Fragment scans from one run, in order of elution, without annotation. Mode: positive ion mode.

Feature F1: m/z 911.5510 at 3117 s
282.9572	58
629.5747	24
651.5381	100
669.5941	7

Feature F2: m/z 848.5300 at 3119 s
221.9494	100
627.5621	12
649.5637	71
747.4792	78

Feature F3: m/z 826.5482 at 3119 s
120.9647	94
184.0711	100
195.0001	13
222.0110	29
223.0147	5
339.2854	71
340.2885	62
361.2670	8
362.2726	7
367.3162	63
368.3194	65
389.2994	7
390.3003	9
459.2433	45
460.2463	42
487.2728	35
488.2770	41

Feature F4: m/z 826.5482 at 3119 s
183.9485	18
223.1798	4
340.3524	5
359.0529	6
459.4024	40
460.3642	59
470.5059	9
487.4637	79
488.3405	100
526.2153	8
527.3550	10
561.9579	12
581.6548	7
605.7023	12
612.0632	4
629.2550	4
686.7115	19
764.7699	5
770.4296	5
800.6190	20
808.6542	48

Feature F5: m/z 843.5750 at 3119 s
124.9983	5
184.0712	100
252.2655	11
264.2655	75
282.2754	9
661.4152	11

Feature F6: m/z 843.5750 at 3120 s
246.8427	5
264.2554	60
280.0815	8
490.9298	6
501.3100	5
502.6786	35
504.4576	18
520.5850	100
521.2958	9
560.1986	6
562.2466	5
564.3880	4
580.1406	6
654.7928	6
661.5793	27
682.8098	7
706.5006	7
739.8322	6
746.6570	5
759.6350	7
826.6151	13

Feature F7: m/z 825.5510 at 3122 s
221.9709	5
339.2873	6
367.2776	7
459.2589	100
487.2810	99
807.6157	12

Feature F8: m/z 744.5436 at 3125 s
184.0018	100
368.4411	7
462.3839	6
465.1287	5
500.3042	6
555.6158	9
673.7245	8
683.7427	16
684.6978	8
685.5702	8
688.3213	8
709.8352	8

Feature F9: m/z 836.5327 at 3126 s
184.0045	22
185.0945	7
453.4601	8
468.3542	7
472.8553	3
500.2845	3
503.4747	9
618.6097	6
629.3003	3
651.5014	41
691.6862	5
695.6469	5
727.6073	2
750.3475	6
794.2280	5
810.1136	6
818.7388	20
819.6454	13
836.5394	100

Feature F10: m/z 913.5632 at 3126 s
184.0713	7
283.0157	100
284.0192	30
285.0201	20
630.5445	5
631.5500	17
653.5322	8

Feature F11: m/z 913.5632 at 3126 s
282.9861	58
284.0117	13
284.9842	9
629.6296	6
630.6683	11
631.6081	23
651.5963	22
652.5705	53
653.5651	100
671.6129	6

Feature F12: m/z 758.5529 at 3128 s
184.0635	100
185.0261	17
186.1817	8
441.9401	6
605.3828	4
699.5859	7
726.9714	5
740.6472	5

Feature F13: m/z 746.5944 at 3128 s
184.0146	100
185.0047	16
686.4674	6
687.4652	6

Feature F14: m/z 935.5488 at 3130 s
282.9462	16
653.5698	10
675.5526	100
693.5386	4

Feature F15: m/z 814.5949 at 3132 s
184.0703	100
185.0990	19
323.2463	21
394.2209	33
429.2196	30
478.2549	63
482.7240	8
512.6777	23
514.1786	25
554.1846	32
572.7397	11
583.3899	11
587.2648	19
596.5350	37
629.7828	29
637.0190	24
673.9432	28
727.7831	32
756.7797	51
771.4829	44
792.6681	52
796.8190	52

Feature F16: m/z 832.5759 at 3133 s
184.0147	100
621.4772	5
731.4794	5
745.5751	43
773.6310	8
814.8452	12

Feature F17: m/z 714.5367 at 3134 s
184.0122	100
476.3965	5
654.8136	11

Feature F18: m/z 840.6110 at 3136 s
183.9764	100
188.1333	6
238.0656	74
262.0314	15
328.3770	6
510.4587	9
556.4067	15
601.6813	9
615.4340	10
655.0007	17
655.7346	62
657.5604	10
697.5614	9
699.6447	9
739.6138	45
740.5928	7
742.5875	10
753.8617	10
755.9482	28
765.7021	20
779.6042	16
781.0007	16
781.6655	45
795.5244	12
804.5360	11
822.7042	57
823.7585	9
827.5663	13

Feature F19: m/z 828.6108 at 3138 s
184.1629	72
244.9279	6
306.1112	11
358.2225	5
402.4575	4
450.3839	10
478.4091	4
489.2765	5
524.4833	29
528.4612	6
540.3215	12
572.3613	6
645.6838	13
673.6404	8
685.5393	15
717.6014	9
741.4260	11
750.8789	11
766.9663	8
768.8711	61
769.6622	100
771.5781	21
772.8254	8
784.8070	19
793.8373	6
794.6510	13
809.8060	7
810.6328	22

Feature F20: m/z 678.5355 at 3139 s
183.9457	100
227.2549	19
256.1763	4
291.1731	7
306.2444	16
307.2027	19
341.8309	5
343.2730	20
382.1394	10
407.1656	11
435.2928	33
436.1806	8
443.2253	5
450.4232	27
464.2692	19
531.5447	11
533.4120	7
581.2421	13
661.0339	13
667.3606	21
669.5528	19

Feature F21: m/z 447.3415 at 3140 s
99.1077	12
141.1018	74
149.0927	11
289.1956	100
307.2090	21
336.3676	7
392.1423	5
394.1201	5
430.3221	8
431.3285	18

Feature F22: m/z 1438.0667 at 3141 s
706.5544	89
720.5533	11
732.5903	100
746.6030	12
889.5669	4
915.6594	6
1379.0170	6

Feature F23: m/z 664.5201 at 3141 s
184.0698	100
195.1139	7
224.2623	5
297.1747	4
325.0739	4
345.1873	6
426.2850	4
456.7035	14
481.4211	12
503.0052	13
520.3986	10
524.7637	21
543.4370	7
546.4633	12
579.4678	6
603.5173	11
604.2670	7
612.6752	8
620.3470	10
621.3733	63
629.9063	10
646.5469	14

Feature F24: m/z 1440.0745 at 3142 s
706.5805	75
707.5828	80
708.5601	17
720.6056	11
721.5798	11
732.6156	73
733.5917	100
734.5884	25
746.5734	11
747.5722	15
890.6215	6
916.7115	5
1380.1246	7

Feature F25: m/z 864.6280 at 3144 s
339.1097	5
364.3322	11
476.3200	8
478.6778	19
520.4418	8
526.4220	10
540.6282	100
547.3549	11
564.6482	8
605.1200	21
653.5388	9
678.6440	7
679.6224	14
698.4673	10
701.9500	28
702.9406	7
723.8771	7
756.5428	10
763.5779	10
766.6362	22
777.3132	33
803.8890	5
804.5764	9
805.8110	51
806.8156	15
808.3730	31
828.6311	7
846.6510	45

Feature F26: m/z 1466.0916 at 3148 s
732.6006	85
733.5909	100
734.5618	21
746.6042	11
747.6033	15
916.6656	7
1406.0033	5

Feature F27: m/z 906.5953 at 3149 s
299.3624	12
369.0796	6
382.1886	4
520.5610	4
521.3137	16
580.2734	11
624.1127	10
626.2787	11
663.6249	13
679.3289	53
723.4973	9
744.6815	7
754.3955	18
773.8021	9
806.4116	7
825.8760	24
846.5637	51
847.7140	100
862.6090	29
866.3102	10
870.8734	35
872.1342	26
879.1876	6
888.3647	18
889.1539	8
889.9370	19

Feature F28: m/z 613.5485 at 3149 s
141.1787	11
157.0571	8
185.0692	9
203.2396	29
215.1352	7
225.1791	8
253.3078	31
255.3065	32
256.2281	30
269.1947	100
271.1205	14
283.2037	62
284.3019	22
287.1819	9
291.0201	12
291.8079	8
303.3011	7
309.3530	20
347.2069	8
348.1544	12
355.2598	12
381.2546	13
421.3762	11
423.4936	15
507.5892	8
556.2802	8
569.5083	11
571.6595	8

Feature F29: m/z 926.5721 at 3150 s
282.9899	100
284.1998	14
285.0264	24
345.2632	16
545.3131	28
582.2808	16
628.4679	36
644.6060	57
664.6495	29
666.5522	44
667.5356	15
684.8195	17
687.8197	17
699.6169	19
732.5347	65
743.9916	22
754.7599	20
764.5436	19
783.3798	16
806.7012	15
853.0956	19
864.1552	16
866.5745	18
867.6821	65
869.0134	19
883.7260	20
897.9181	17
908.8770	81

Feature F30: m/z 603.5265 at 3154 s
133.0077	5
135.0488	11
137.1209	5
149.0447	10
151.0347	7
161.1087	5
163.0782	11
165.1408	6
175.0692	9
177.1178	6
189.1376	4
191.1588	6
193.1534	5
245.2228	12
247.1721	22
249.2097	11
263.2081	49
265.2112	100
267.2039	31
301.3632	5
313.3227	6
319.2595	62
321.2852	18
339.2480	15
341.3000	43
511.5284	4
529.5135	35
547.5904	13

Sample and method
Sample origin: Homo sapiens
Acquired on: LTQ Orbitrap Velos
Run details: extract: MPLEx chloroform/methanol, organic phase (lipids); strain: Calu-3; treatment: pandemic H1N1 influenza virus (Cal04); material: cultured lung cells, lipid extract; time: 12 h; method: lipidomics LC-MS/MS, positive mode, C18 column, LTQ Orbitrap Velos
Project: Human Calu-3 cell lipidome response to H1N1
